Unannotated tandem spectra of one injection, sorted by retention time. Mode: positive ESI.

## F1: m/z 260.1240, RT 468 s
Masse 135.056, Int. 2
Masse 144.066, Int. 5
Masse 149.024, Int. 6
Masse 171.077, Int. 100
Masse 172.080, Int. 2
Masse 206.093, Int. 3
Masse 224.104, Int. 13
Masse 242.114, Int. 3
Masse 243.146, Int. 1
Masse 260.125, Int. 41

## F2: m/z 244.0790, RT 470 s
Masse 57.957, Int. 2
Masse 66.057, Int. 2
Masse 153.051, Int. 10
Masse 181.097, Int. 2
Masse 187.002, Int. 3
Masse 226.070, Int. 14
Masse 244.080, Int. 100

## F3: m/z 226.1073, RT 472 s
Masse 56.051, Int. 2
Masse 60.045, Int. 100
Masse 72.045, Int. 2
Masse 74.061, Int. 2
Masse 90.056, Int. 11
Masse 107.050, Int. 5
Masse 147.045, Int. 3
Masse 190.087, Int. 3
Masse 208.097, Int. 3
Masse 226.108, Int. 28

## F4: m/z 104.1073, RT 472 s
Masse 58.066, Int. 13
Masse 60.082, Int. 14
Masse 104.108, Int. 100

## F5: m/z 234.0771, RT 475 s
Masse 57.958, Int. 1
Masse 60.932, Int. 1
Masse 107.968, Int. 2
Masse 112.074, Int. 22
Masse 144.994, Int. 85
Masse 179.108, Int. 2
Masse 180.140, Int. 2
Masse 212.036, Int. 3
Masse 217.107, Int. 2
Masse 234.078, Int. 100

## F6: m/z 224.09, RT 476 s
Masse 90.947, Int. 1
Masse 107.050, Int. 7
Masse 120.045, Int. 5
Masse 138.055, Int. 2
Masse 161.060, Int. 22
Masse 164.071, Int. 3
Masse 165.055, Int. 3
Masse 206.082, Int. 22
Masse 212.895, Int. 2
Masse 224.092, Int. 100

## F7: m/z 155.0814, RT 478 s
Masse 59.074, Int. 2
Masse 95.061, Int. 52
Masse 109.102, Int. 2
Masse 127.075, Int. 2
Masse 131.962, Int. 6
Masse 137.072, Int. 100
Masse 138.055, Int. 4
Masse 138.075, Int. 4
Masse 149.972, Int. 13
Masse 155.082, Int. 84

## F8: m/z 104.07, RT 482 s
Masse 58.066, Int. 100
Masse 60.082, Int. 52
Masse 104.072, Int. 21

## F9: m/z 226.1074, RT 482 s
Masse 56.051, Int. 2
Masse 60.046, Int. 100
Masse 72.045, Int. 1
Masse 74.061, Int. 2
Masse 90.056, Int. 11
Masse 107.050, Int. 5
Masse 147.044, Int. 3
Masse 190.087, Int. 3
Masse 208.097, Int. 3
Masse 226.108, Int. 26

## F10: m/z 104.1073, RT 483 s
Masse 58.066, Int. 24
Masse 59.070, Int. 1
Masse 60.082, Int. 14
Masse 104.108, Int. 100

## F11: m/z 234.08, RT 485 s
Masse 88.022, Int. 2
Masse 103.040, Int. 1
Masse 112.074, Int. 18
Masse 144.993, Int. 68
Masse 234.078, Int. 100

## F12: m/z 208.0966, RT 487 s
Masse 56.051, Int. 21
Masse 72.045, Int. 21
Masse 74.061, Int. 29
Masse 107.050, Int. 67
Masse 121.065, Int. 8
Masse 145.065, Int. 15
Masse 147.045, Int. 46
Masse 190.087, Int. 28
Masse 192.066, Int. 7
Masse 208.097, Int. 100

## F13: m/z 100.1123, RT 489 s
Masse 53.040, Int. 1
Masse 55.055, Int. 38
Masse 59.061, Int. 14
Masse 83.086, Int. 100
Masse 84.090, Int. 4
Masse 100.113, Int. 30

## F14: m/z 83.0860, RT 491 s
Masse 53.003, Int. 7
Masse 53.040, Int. 1
Masse 55.055, Int. 100
Masse 56.058, Int. 2
Masse 83.086, Int. 19

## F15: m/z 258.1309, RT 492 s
Masse 58.066, Int. 3
Masse 155.068, Int. 27
Masse 171.063, Int. 69
Masse 172.066, Int. 2
Masse 258.132, Int. 100

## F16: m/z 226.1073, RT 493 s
Masse 56.051, Int. 2
Masse 60.045, Int. 100
Masse 72.045, Int. 2
Masse 74.061, Int. 2
Masse 90.056, Int. 11
Masse 107.050, Int. 5
Masse 147.045, Int. 2
Masse 190.087, Int. 3
Masse 208.098, Int. 3
Masse 226.108, Int. 26

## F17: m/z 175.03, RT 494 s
Masse 88.023, Int. 1
Masse 98.985, Int. 17
Masse 128.102, Int. 2
Masse 129.022, Int. 22
Masse 129.105, Int. 38
Masse 133.102, Int. 1
Masse 140.080, Int. 2
Masse 157.017, Int. 66
Masse 158.020, Int. 2
Masse 175.027, Int. 100

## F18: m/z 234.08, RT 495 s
Masse 112.074, Int. 19
Masse 144.993, Int. 70
Masse 163.004, Int. 2
Masse 234.078, Int. 100

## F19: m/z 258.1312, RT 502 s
Masse 58.066, Int. 1
Masse 70.934, Int. 1
Masse 83.934, Int. 1
Masse 155.068, Int. 28
Masse 171.063, Int. 68
Masse 172.067, Int. 1
Masse 258.132, Int. 100

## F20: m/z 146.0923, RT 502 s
Masse 71.061, Int. 24
Masse 72.046, Int. 9
Masse 72.082, Int. 28
Masse 76.040, Int. 15
Masse 86.097, Int. 30
Masse 100.088, Int. 11
Masse 123.965, Int. 23
Masse 128.108, Int. 21
Masse 129.066, Int. 12
Masse 146.093, Int. 100

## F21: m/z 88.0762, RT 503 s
Masse 70.066, Int. 28
Masse 72.045, Int. 3
Masse 72.082, Int. 15
Masse 88.077, Int. 100

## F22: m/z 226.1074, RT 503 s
Masse 56.051, Int. 2
Masse 60.046, Int. 100
Masse 90.056, Int. 10
Masse 107.050, Int. 5
Masse 112.049, Int. 4
Masse 147.045, Int. 3
Masse 167.055, Int. 16
Masse 190.087, Int. 3
Masse 208.097, Int. 3
Masse 226.108, Int. 24

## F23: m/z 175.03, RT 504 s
Masse 70.066, Int. 3
Masse 85.066, Int. 6
Masse 98.985, Int. 16
Masse 104.108, Int. 2
Masse 117.066, Int. 2
Masse 129.022, Int. 19
Masse 129.105, Int. 24
Masse 157.017, Int. 62
Masse 158.021, Int. 2
Masse 175.028, Int. 100

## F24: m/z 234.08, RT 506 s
Masse 112.074, Int. 19
Masse 144.994, Int. 77
Masse 234.077, Int. 100

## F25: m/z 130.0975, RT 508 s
Masse 60.057, Int. 3
Masse 70.066, Int. 100
Masse 71.050, Int. 7
Masse 71.069, Int. 3
Masse 84.045, Int. 2
Masse 84.082, Int. 61
Masse 85.085, Int. 3
Masse 112.088, Int. 26
Masse 114.092, Int. 3
Masse 130.098, Int. 15

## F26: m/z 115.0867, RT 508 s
Masse 69.071, Int. 1
Masse 70.066, Int. 10
Masse 71.050, Int. 1
Masse 79.055, Int. 1
Masse 88.077, Int. 5
Masse 96.082, Int. 1
Masse 97.077, Int. 11
Masse 98.061, Int. 17
Masse 115.087, Int. 100

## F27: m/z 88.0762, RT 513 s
Masse 70.066, Int. 29
Masse 72.045, Int. 3
Masse 72.082, Int. 19
Masse 88.077, Int. 100

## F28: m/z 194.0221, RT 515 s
Masse 72.088, Int. 2
Masse 89.061, Int. 10
Masse 97.892, Int. 2
Masse 149.060, Int. 10
Masse 194.023, Int. 100

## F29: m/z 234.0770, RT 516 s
Masse 112.074, Int. 25
Masse 144.994, Int. 94
Masse 145.997, Int. 1
Masse 163.004, Int. 3
Masse 194.023, Int. 1
Masse 234.078, Int. 100

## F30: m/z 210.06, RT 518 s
Masse 83.023, Int. 8
Masse 124.049, Int. 6
Masse 135.028, Int. 5
Masse 147.004, Int. 10
Masse 150.028, Int. 100
Masse 151.087, Int. 6
Masse 161.007, Int. 11
Masse 167.054, Int. 5
Masse 178.034, Int. 5
Masse 210.062, Int. 11

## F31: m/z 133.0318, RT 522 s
Masse 58.996, Int. 2
Masse 61.012, Int. 55
Masse 74.991, Int. 4
Masse 85.012, Int. 5
Masse 85.029, Int. 14
Masse 86.097, Int. 17
Masse 87.027, Int. 100
Masse 105.001, Int. 5
Masse 105.038, Int. 7
Masse 133.032, Int. 62

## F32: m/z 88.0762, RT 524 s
Masse 70.066, Int. 29
Masse 72.045, Int. 3
Masse 72.082, Int. 19
Masse 88.077, Int. 100

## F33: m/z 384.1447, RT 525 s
Masse 160.036, Int. 2
Masse 214.216, Int. 1
Masse 269.082, Int. 36
Masse 287.093, Int. 100
Masse 288.096, Int. 5
Masse 305.102, Int. 7
Masse 341.690, Int. 1
Masse 384.144, Int. 21

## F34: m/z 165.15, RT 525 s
Masse 88.107, Int. 81
Masse 101.009, Int. 5
Masse 119.020, Int. 35
Masse 124.025, Int. 8
Masse 137.030, Int. 10
Masse 142.036, Int. 100
Masse 143.037, Int. 13
Masse 148.128, Int. 65
Masse 160.046, Int. 18
Masse 165.153, Int. 9

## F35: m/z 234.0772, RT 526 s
Masse 112.074, Int. 22
Masse 144.994, Int. 86
Masse 231.991, Int. 1
Masse 234.078, Int. 100

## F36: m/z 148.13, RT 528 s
Masse 65.040, Int. 5
Masse 74.025, Int. 2
Masse 74.061, Int. 1
Masse 88.107, Int. 100
Masse 93.035, Int. 2
Masse 102.092, Int. 3
Masse 105.034, Int. 1
Masse 120.012, Int. 2
Masse 121.029, Int. 55
Masse 148.127, Int. 76

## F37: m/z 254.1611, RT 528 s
Masse 69.034, Int. 2
Masse 70.066, Int. 5
Masse 98.985, Int. 5
Masse 123.056, Int. 1
Masse 194.130, Int. 5
Masse 195.114, Int. 30
Masse 214.039, Int. 50
Masse 232.050, Int. 20
Masse 237.135, Int. 3
Masse 254.162, Int. 100

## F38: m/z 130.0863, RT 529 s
Masse 70.066, Int. 100
Masse 71.069, Int. 2
Masse 72.082, Int. 2
Masse 84.082, Int. 69
Masse 85.085, Int. 2
Masse 88.077, Int. 6
Masse 100.077, Int. 2
Masse 112.088, Int. 2
Masse 114.962, Int. 2
Masse 130.087, Int. 75

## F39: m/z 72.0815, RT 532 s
Masse 53.040, Int. 1
Masse 55.055, Int. 36
Masse 56.051, Int. 3
Masse 56.059, Int. 1
Masse 57.058, Int. 12
Masse 72.082, Int. 100

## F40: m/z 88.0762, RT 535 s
Masse 70.066, Int. 30
Masse 71.070, Int. 1
Masse 72.046, Int. 3
Masse 72.082, Int. 21
Masse 88.077, Int. 100

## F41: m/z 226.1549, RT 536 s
Masse 56.051, Int. 3
Masse 60.046, Int. 71
Masse 70.066, Int. 2
Masse 90.056, Int. 8
Masse 107.050, Int. 3
Masse 114.962, Int. 2
Masse 125.072, Int. 2
Masse 209.129, Int. 73
Masse 210.133, Int. 6
Masse 226.156, Int. 100

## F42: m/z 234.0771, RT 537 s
Masse 72.082, Int. 3
Masse 112.074, Int. 24
Masse 144.993, Int. 95
Masse 163.004, Int. 3
Masse 234.078, Int. 100

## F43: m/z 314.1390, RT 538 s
Masse 91.055, Int. 8
Masse 149.024, Int. 4
Masse 174.045, Int. 1
Masse 192.055, Int. 11
Masse 210.066, Int. 7
Masse 273.113, Int. 21
Masse 291.124, Int. 100
Masse 292.127, Int. 7
Masse 309.134, Int. 11
Masse 314.138, Int. 3

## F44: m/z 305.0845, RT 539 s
Masse 103.040, Int. 5
Masse 114.985, Int. 1
Masse 156.076, Int. 1
Masse 162.051, Int. 5
Masse 174.040, Int. 1
Masse 219.175, Int. 13
Masse 245.065, Int. 1
Masse 260.080, Int. 2
Masse 278.094, Int. 2
Masse 305.085, Int. 100

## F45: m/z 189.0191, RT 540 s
Masse 88.023, Int. 2
Masse 90.018, Int. 5
Masse 125.022, Int. 48
Masse 144.081, Int. 8
Masse 146.061, Int. 37
Masse 147.064, Int. 6
Masse 149.024, Int. 15
Masse 153.066, Int. 2
Masse 171.077, Int. 5
Masse 189.020, Int. 100

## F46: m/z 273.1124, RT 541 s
Masse 56.966, Int. 9
Masse 56.983, Int. 4
Masse 72.082, Int. 12
Masse 92.931, Int. 6
Masse 99.924, Int. 5
Masse 156.034, Int. 9
Masse 192.055, Int. 100
Masse 206.916, Int. 5
Masse 210.066, Int. 63
Masse 273.112, Int. 85

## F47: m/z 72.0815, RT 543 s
Masse 53.040, Int. 1
Masse 55.055, Int. 53
Masse 56.051, Int. 4
Masse 56.059, Int. 1
Masse 57.058, Int. 19
Masse 72.082, Int. 100

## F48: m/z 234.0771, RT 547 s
Masse 112.074, Int. 22
Masse 144.994, Int. 82
Masse 163.004, Int. 1
Masse 193.132, Int. 1
Masse 212.861, Int. 1
Masse 234.078, Int. 100

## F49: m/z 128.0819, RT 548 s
Masse 69.035, Int. 1
Masse 82.066, Int. 1
Masse 83.061, Int. 1
Masse 84.082, Int. 2
Masse 86.061, Int. 63
Masse 100.076, Int. 2
Masse 111.056, Int. 10
Masse 128.082, Int. 100

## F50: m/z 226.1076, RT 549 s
Masse 60.045, Int. 100
Masse 74.061, Int. 2
Masse 90.056, Int. 28
Masse 107.050, Int. 7
Masse 114.962, Int. 3
Masse 147.044, Int. 3
Masse 190.086, Int. 2
Masse 208.098, Int. 2
Masse 209.129, Int. 2
Masse 226.108, Int. 37

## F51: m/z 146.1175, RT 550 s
Masse 55.055, Int. 9
Masse 72.082, Int. 46
Masse 84.082, Int. 10
Masse 101.061, Int. 36
Masse 112.113, Int. 12
Masse 121.966, Int. 7
Masse 123.965, Int. 12
Masse 128.108, Int. 16
Masse 129.139, Int. 10
Masse 146.118, Int. 100

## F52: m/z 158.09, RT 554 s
Masse 70.066, Int. 7
Masse 98.976, Int. 18
Masse 112.088, Int. 19
Masse 116.973, Int. 52
Masse 116.986, Int. 19
Masse 131.996, Int. 4
Masse 134.997, Int. 15
Masse 148.962, Int. 8
Masse 152.970, Int. 25
Masse 158.093, Int. 100

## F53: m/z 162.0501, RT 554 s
Masse 52.893, Int. 6
Masse 72.046, Int. 6
Masse 74.017, Int. 6
Masse 89.928, Int. 6
Masse 105.034, Int. 51
Masse 129.066, Int. 7
Masse 162.050, Int. 100

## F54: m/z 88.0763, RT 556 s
Masse 70.066, Int. 30
Masse 72.045, Int. 3
Masse 72.082, Int. 17
Masse 88.077, Int. 100

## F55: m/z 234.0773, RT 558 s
Masse 112.074, Int. 25
Masse 144.994, Int. 89
Masse 145.997, Int. 2
Masse 234.078, Int. 100

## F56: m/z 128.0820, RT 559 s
Masse 65.997, Int. 1
Masse 69.035, Int. 1
Masse 71.050, Int. 1
Masse 83.061, Int. 1
Masse 84.082, Int. 1
Masse 86.061, Int. 58
Masse 87.064, Int. 1
Masse 111.056, Int. 13
Masse 112.113, Int. 1
Masse 128.082, Int. 100

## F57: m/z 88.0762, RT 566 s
Masse 70.066, Int. 31
Masse 72.045, Int. 4
Masse 72.082, Int. 16
Masse 88.077, Int. 100

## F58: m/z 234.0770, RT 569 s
Masse 112.074, Int. 22
Masse 144.993, Int. 85
Masse 145.997, Int. 2
Masse 163.004, Int. 2
Masse 234.078, Int. 100

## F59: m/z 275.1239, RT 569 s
Masse 144.994, Int. 4
Masse 183.078, Int. 1
Masse 197.093, Int. 2
Masse 214.098, Int. 14
Masse 227.105, Int. 1
Masse 232.109, Int. 9
Masse 234.078, Int. 17
Masse 239.103, Int. 2
Masse 257.114, Int. 5
Masse 275.125, Int. 100

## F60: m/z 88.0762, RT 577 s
Masse 68.050, Int. 1
Masse 70.066, Int. 31
Masse 72.045, Int. 3
Masse 72.082, Int. 12
Masse 88.077, Int. 100

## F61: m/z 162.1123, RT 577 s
Masse 55.055, Int. 2
Masse 60.082, Int. 9
Masse 72.045, Int. 1
Masse 73.066, Int. 3
Masse 84.082, Int. 2
Masse 85.029, Int. 2
Masse 90.056, Int. 5
Masse 102.092, Int. 13
Masse 103.040, Int. 10
Masse 162.113, Int. 100

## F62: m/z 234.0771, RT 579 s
Masse 88.022, Int. 2
Masse 94.085, Int. 1
Masse 112.074, Int. 23
Masse 144.994, Int. 93
Masse 163.004, Int. 1
Masse 179.107, Int. 1
Masse 234.078, Int. 100

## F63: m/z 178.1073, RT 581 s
Masse 58.066, Int. 2
Masse 88.022, Int. 19
Masse 88.076, Int. 5
Masse 104.071, Int. 2
Masse 114.092, Int. 10
Masse 132.102, Int. 80
Masse 133.106, Int. 2
Masse 149.024, Int. 5
Masse 160.097, Int. 2
Masse 178.108, Int. 100

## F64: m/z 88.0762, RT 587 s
Masse 68.050, Int. 1
Masse 70.066, Int. 31
Masse 71.069, Int. 1
Masse 72.045, Int. 5
Masse 72.082, Int. 13
Masse 72.999, Int. 1
Masse 88.077, Int. 100

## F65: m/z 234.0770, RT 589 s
Masse 88.022, Int. 1
Masse 112.074, Int. 21
Masse 135.181, Int. 1
Masse 144.993, Int. 91
Masse 163.004, Int. 2
Masse 193.077, Int. 1
Masse 234.078, Int. 100

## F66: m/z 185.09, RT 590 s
Masse 107.061, Int. 2
Masse 138.990, Int. 2
Masse 149.072, Int. 10
Masse 167.082, Int. 25
Masse 168.084, Int. 2
Masse 185.093, Int. 100

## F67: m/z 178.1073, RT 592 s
Masse 74.061, Int. 12
Masse 88.022, Int. 20
Masse 88.076, Int. 2
Masse 102.092, Int. 2
Masse 114.092, Int. 8
Masse 132.102, Int. 74
Masse 133.106, Int. 1
Masse 149.024, Int. 6
Masse 160.097, Int. 3
Masse 178.108, Int. 100

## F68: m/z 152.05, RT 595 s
Masse 58.066, Int. 13
Masse 59.074, Int. 17
Masse 79.022, Int. 3
Masse 98.052, Int. 2
Masse 134.061, Int. 2
Masse 135.045, Int. 2
Masse 143.929, Int. 2
Masse 152.048, Int. 100

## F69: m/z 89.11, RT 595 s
Masse 70.066, Int. 35
Masse 71.069, Int. 6
Masse 72.045, Int. 25
Masse 72.082, Int. 100

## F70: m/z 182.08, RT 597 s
Masse 98.976, Int. 14
Masse 116.987, Int. 17
Masse 119.050, Int. 11
Masse 123.045, Int. 24
Masse 134.997, Int. 12
Masse 136.076, Int. 100
Masse 137.080, Int. 5
Masse 147.045, Int. 13
Masse 165.055, Int. 63
Masse 182.081, Int. 10

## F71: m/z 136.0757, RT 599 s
Masse 89.080, Int. 1
Masse 91.055, Int. 87
Masse 92.058, Int. 4
Masse 107.049, Int. 1
Masse 109.066, Int. 2
Masse 118.066, Int. 4
Masse 119.050, Int. 60
Masse 120.053, Int. 2
Masse 126.055, Int. 1
Masse 136.076, Int. 100

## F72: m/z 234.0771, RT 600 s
Masse 112.074, Int. 24
Masse 144.994, Int. 87
Masse 145.997, Int. 1
Masse 163.005, Int. 1
Masse 179.108, Int. 1
Masse 234.078, Int. 100

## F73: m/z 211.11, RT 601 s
Masse 90.092, Int. 5
Masse 123.012, Int. 2
Masse 150.089, Int. 2
Masse 166.085, Int. 87
Masse 167.088, Int. 3
Masse 168.070, Int. 1
Masse 193.097, Int. 1
Masse 194.079, Int. 1
Masse 211.106, Int. 100

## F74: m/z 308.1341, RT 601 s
Masse 82.066, Int. 1
Masse 85.029, Int. 5
Masse 97.029, Int. 1
Masse 100.077, Int. 10
Masse 128.071, Int. 11
Masse 130.087, Int. 4
Masse 146.082, Int. 100
Masse 147.085, Int. 4
Masse 220.179, Int. 1
Masse 308.131, Int. 6

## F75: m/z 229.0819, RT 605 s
Masse 53.982, Int. 1
Masse 69.994, Int. 1
Masse 88.077, Int. 2
Masse 143.082, Int. 1
Masse 170.082, Int. 1
Masse 179.909, Int. 1
Masse 211.072, Int. 35
Masse 212.076, Int. 1
Masse 229.083, Int. 100

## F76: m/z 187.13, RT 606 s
Masse 83.086, Int. 11
Masse 87.045, Int. 2
Masse 88.022, Int. 89
Masse 104.993, Int. 2
Masse 105.049, Int. 5
Masse 130.939, Int. 3
Masse 142.069, Int. 6
Masse 146.061, Int. 2
Masse 158.082, Int. 9
Masse 187.127, Int. 100

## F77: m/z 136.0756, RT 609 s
Masse 91.055, Int. 92
Masse 92.058, Int. 4
Masse 107.050, Int. 3
Masse 109.066, Int. 3
Masse 118.066, Int. 5
Masse 119.050, Int. 66
Masse 120.053, Int. 4
Masse 136.076, Int. 100

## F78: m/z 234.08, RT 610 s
Masse 112.074, Int. 17
Masse 144.993, Int. 70
Masse 145.997, Int. 1
Masse 163.004, Int. 2
Masse 234.078, Int. 100

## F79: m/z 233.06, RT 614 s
Masse 79.986, Int. 1
Masse 112.074, Int. 5
Masse 144.994, Int. 22
Masse 149.060, Int. 1
Masse 174.077, Int. 3
Masse 174.128, Int. 1
Masse 176.962, Int. 7
Masse 205.123, Int. 1
Masse 215.104, Int. 2
Masse 233.064, Int. 100

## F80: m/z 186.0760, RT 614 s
Masse 88.022, Int. 11
Masse 112.076, Int. 6
Masse 114.056, Int. 9
Masse 128.071, Int. 30
Masse 130.087, Int. 10
Masse 140.071, Int. 36
Masse 143.046, Int. 8
Masse 158.082, Int. 100
Masse 159.085, Int. 6
Masse 186.077, Int. 89

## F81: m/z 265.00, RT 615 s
Masse 97.029, Int. 4
Masse 103.040, Int. 4
Masse 115.039, Int. 3
Masse 175.040, Int. 7
Masse 196.967, Int. 2
Masse 219.066, Int. 6
Masse 223.978, Int. 39
Masse 237.993, Int. 1
Masse 241.988, Int. 100
Masse 256.004, Int. 31

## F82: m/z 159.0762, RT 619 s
Masse 58.066, Int. 6
Masse 70.066, Int. 8
Masse 76.929, Int. 15
Masse 85.077, Int. 7
Masse 102.056, Int. 13
Masse 113.071, Int. 8
Masse 114.056, Int. 26
Masse 131.082, Int. 100
Masse 142.050, Int. 13
Masse 159.077, Int. 15

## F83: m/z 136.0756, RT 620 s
Masse 56.051, Int. 2
Masse 91.055, Int. 97
Masse 92.058, Int. 5
Masse 107.050, Int. 2
Masse 109.065, Int. 2
Masse 118.066, Int. 6
Masse 119.050, Int. 66
Masse 120.053, Int. 4
Masse 136.076, Int. 100

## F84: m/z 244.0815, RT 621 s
Masse 84.045, Int. 11
Masse 97.029, Int. 33
Masse 130.050, Int. 100
Masse 130.939, Int. 3
Masse 131.054, Int. 3
Masse 142.051, Int. 8
Masse 180.066, Int. 18
Masse 208.061, Int. 3
Masse 226.072, Int. 77
Masse 244.081, Int. 16

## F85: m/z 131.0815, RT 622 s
Masse 56.051, Int. 25
Masse 60.045, Int. 15
Masse 70.066, Int. 32
Masse 72.069, Int. 14
Masse 84.045, Int. 61
Masse 85.077, Int. 30
Masse 86.097, Int. 19
Masse 88.040, Int. 19
Masse 102.056, Int. 75
Masse 131.082, Int. 100

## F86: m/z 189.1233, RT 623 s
Masse 70.066, Int. 22
Masse 84.082, Int. 2
Masse 112.076, Int. 100
Masse 113.080, Int. 4
Masse 126.092, Int. 10
Masse 129.103, Int. 23
Masse 130.087, Int. 13
Masse 154.087, Int. 5
Masse 172.097, Int. 20
Masse 189.124, Int. 63

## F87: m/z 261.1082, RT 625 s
Masse 124.053, Int. 2
Masse 149.024, Int. 6
Masse 155.017, Int. 9
Masse 171.012, Int. 11
Masse 195.077, Int. 2
Masse 213.088, Int. 10
Masse 225.088, Int. 6
Masse 243.098, Int. 100
Masse 244.101, Int. 7
Masse 261.110, Int. 46

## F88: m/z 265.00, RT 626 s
Masse 97.029, Int. 2
Masse 115.040, Int. 4
Masse 133.050, Int. 1
Masse 212.853, Int. 1
Masse 214.977, Int. 1
Masse 223.978, Int. 41
Masse 237.993, Int. 1
Masse 241.988, Int. 100
Masse 247.072, Int. 3
Masse 256.004, Int. 29

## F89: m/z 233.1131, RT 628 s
Masse 74.061, Int. 6
Masse 84.045, Int. 11
Masse 86.061, Int. 23
Masse 104.071, Int. 100
Masse 130.050, Int. 13
Masse 144.993, Int. 8
Masse 170.082, Int. 6
Masse 215.104, Int. 8
Masse 216.087, Int. 6
Masse 233.114, Int. 14

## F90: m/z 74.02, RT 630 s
Masse 56.051, Int. 100
Masse 57.034, Int. 23

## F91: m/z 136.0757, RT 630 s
Masse 81.071, Int. 2
Masse 89.061, Int. 2
Masse 91.055, Int. 97
Masse 92.058, Int. 2
Masse 107.050, Int. 2
Masse 109.066, Int. 2
Masse 118.066, Int. 2
Masse 119.050, Int. 67
Masse 120.053, Int. 4
Masse 136.076, Int. 100

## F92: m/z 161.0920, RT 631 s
Masse 56.051, Int. 100
Masse 84.045, Int. 10
Masse 98.061, Int. 4
Masse 101.072, Int. 22
Masse 102.056, Int. 17
Masse 114.056, Int. 12
Masse 115.087, Int. 50
Masse 143.082, Int. 14
Masse 144.066, Int. 100
Masse 161.093, Int. 32

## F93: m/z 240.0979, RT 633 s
Masse 60.045, Int. 2
Masse 89.061, Int. 1
Masse 95.061, Int. 9
Masse 110.072, Int. 1
Masse 166.098, Int. 11
Masse 194.093, Int. 56
Masse 196.109, Int. 6
Masse 212.103, Int. 19
Masse 222.089, Int. 7
Masse 240.099, Int. 100

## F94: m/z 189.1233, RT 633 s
Masse 70.066, Int. 22
Masse 84.082, Int. 8
Masse 112.076, Int. 100
Masse 126.092, Int. 36
Masse 129.103, Int. 23
Masse 130.087, Int. 15
Masse 149.024, Int. 8
Masse 154.087, Int. 4
Masse 172.097, Int. 23
Masse 189.124, Int. 71

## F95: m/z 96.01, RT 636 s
Masse 54.035, Int. 16
Masse 68.050, Int. 100
Masse 75.070, Int. 16
Masse 94.111, Int. 17

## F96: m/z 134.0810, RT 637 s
Masse 56.051, Int. 7
Masse 58.066, Int. 5
Masse 70.066, Int. 4
Masse 74.061, Int. 100
Masse 75.064, Int. 2
Masse 88.077, Int. 27
Masse 90.056, Int. 1
Masse 98.061, Int. 1
Masse 116.071, Int. 4
Masse 134.082, Int. 28

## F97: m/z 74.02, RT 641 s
Masse 56.051, Int. 100

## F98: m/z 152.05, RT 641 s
Masse 58.066, Int. 16
Masse 58.983, Int. 1
Masse 59.074, Int. 16
Masse 88.026, Int. 1
Masse 90.926, Int. 1
Masse 134.061, Int. 6
Masse 152.048, Int. 100

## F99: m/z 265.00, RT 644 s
Masse 172.210, Int. 2
Masse 177.092, Int. 3
Masse 212.870, Int. 3
Masse 223.977, Int. 42
Masse 241.988, Int. 100
Masse 256.005, Int. 29

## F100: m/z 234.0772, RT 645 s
Masse 73.029, Int. 3
Masse 88.022, Int. 3
Masse 99.045, Int. 4
Masse 103.076, Int. 2
Masse 112.074, Int. 22
Masse 130.051, Int. 2
Masse 144.994, Int. 82
Masse 174.077, Int. 4
Masse 216.088, Int. 7
Masse 234.078, Int. 100

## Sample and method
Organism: Geodermatophilaceae_bacterium
MS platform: Q Exactive
Preparation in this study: Spent medium analysed by LC-MS/MS on a Q Exactive in positive mode.
Study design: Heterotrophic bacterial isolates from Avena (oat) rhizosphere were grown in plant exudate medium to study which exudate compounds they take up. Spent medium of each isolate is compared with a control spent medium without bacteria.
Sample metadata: material: spent medium; method: Q Exactive, positive mode, LC-MS/MS; treatment: bacterial isolate incubation in plant exudates; strain: URHA0031
Project: Avena isolates exudates uptake
Keywords: Avena, isolates, exudates, uptake
Accession: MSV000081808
